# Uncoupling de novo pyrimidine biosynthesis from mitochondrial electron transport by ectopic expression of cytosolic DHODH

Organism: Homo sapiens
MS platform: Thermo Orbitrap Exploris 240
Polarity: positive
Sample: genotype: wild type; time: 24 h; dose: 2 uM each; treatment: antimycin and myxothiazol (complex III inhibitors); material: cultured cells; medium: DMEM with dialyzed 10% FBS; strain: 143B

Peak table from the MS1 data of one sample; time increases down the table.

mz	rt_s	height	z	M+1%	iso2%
178.873	889	1.2e6	-	-	-
298.814	889	1.2e6	-	-	-
338.806	889	9.3e5	-	-	-
466.778	889	4.3e5	-	-	-
300.812	889	3.8e5	-	-	-
344.840	889	3.3e5	-	-	-
340.804	889	3.3e5	-	-	-
550.761	889	3.1e5	-	-	-
528.779	889	2.9e5	-	-	-
572.743	889	2.8e5	-	-	-
160.906	889	2.1e5	-	-	-
420.752	889	1.7e5	-	-	-
628.735	889	1.7e5	-	-	-
712.717	889	1.6e5	-	-	-
430.820	889	1.4e5	-	-	-
514.803	889	1.3e5	-	-	-
482.752	889	1.3e5	-	-	-
566.734	889	1.2e5	-	-	-
558.767	889	1.1e5	-	-	-
468.776	889	1.1e5	-	-	-
232.040	889	9.6e4	-	-	-
592.777	889	8.7e4	-	-	-
552.733	889	8.6e4	-	-	-
96.928	890	8.0e5	-	-	-
382.796	890	6.9e5	-	-	-
144.930	890	5.7e5	-	-	-
296.847	890	3.1e5	-	-	-
332.162	890	2.8e5	-	-	-
384.794	890	1.8e5	-	-	-
314.787	890	1.3e5	-	-	-
398.770	890	1.2e5	-	-	-
504.734	890	1.1e5	-	-	-
796.699	890	1.1e5	-	-	-
300.850	890	1.1e5	-	-	-
636.741	890	8.9e4	-	-	-
180.871	890	8.6e4	-	-	-
674.761	890	8.4e4	-	-	-
462.743	890	8.1e4	-	-	-
274.865	891	2.9e5	-	-	-
232.842	891	1.6e5	-	-	-
354.780	891	1.5e5	-	-	-
358.821	891	1.1e5	-	-	-
360.814	891	1.1e5	-	-	-
258.891	892	5.9e5	-	-	-
160.905	892	2.1e5	-	-	-
312.821	892	9.9e4	-	-	-
250.051	894	6.9e5	1	9	-
236.909	894	6.6e5	-	-	-
252.883	894	1.5e5	-	-	-
78.957	895	1.4e5	-	-	-
144.931	895	1.1e5	-	-	-
214.927	896	1.2e5	-	-	-
277.095	897	1.1e5	-	-	-
243.981	898	1.3e5	-	-	-
670.804	906	1.3e5	-	-	-
608.778	906	8.0e4	-	-	-
128.957	907	1.0e5	-	-	-
530.829	909	1.6e5	-	-	-
692.786	909	1.0e5	-	-	-
568.785	910	1.9e5	-	-	-
316.188	910	1.1e5	-	-	-
340.882	911	1.3e6	-	-	-
380.875	911	7.5e5	1	5	-
552.811	911	2.5e5	-	-	-
592.829	911	1.5e5	-	-	-
358.893	912	1.6e5	-	-	-
464.883	912	1.5e5	-	-	-
486.865	913	2.3e5	-	-	-
570.847	913	2.1e5	-	-	-
685.283	913	1.1e5	1	27	-
800.813	913	9.6e4	-	-	-
508.847	914	1.7e5	-	-	-
632.848	914	1.5e5	-	-	-
614.811	914	1.2e5	-	-	-
486.839	915	3.1e5	-	-	-
526.883	915	1.4e5	-	-	-
636.793	915	9.9e4	-	-	-
738.812	915	7.8e4	-	-	-
446.846	915	5.5e5	-	-	-
424.865	915	3.8e5	-	-	-
343.647	915	2.9e5	-	-	-
654.830	915	1.5e5	-	-	-
676.812	915	1.2e5	-	-	-
402.883	916	3.6e5	-	-	-
548.865	916	1.4e5	-	-	-
716.830	916	1.2e5	-	-	-
592.804	917	1.1e5	-	-	-
343.145	918	1.1e6	1	7	-
698.794	918	8.2e4	-	-	-
658.775	918	8.0e4	-	-	-
261.121	921	9.2e4	-	-	-
476.828	929	7.8e4	-	-	-
392.845	930	1.6e5	-	-	-
538.828	934	1.1e5	-	-	-
516.846	935	1.1e5	-	-	-
386.837	936	1.0e5	-	-	-
286.881	938	5.5e5	-	-	-
326.874	938	3.1e5	-	-	-
370.863	939	1.7e5	-	-	-
454.846	939	1.2e5	-	-	-
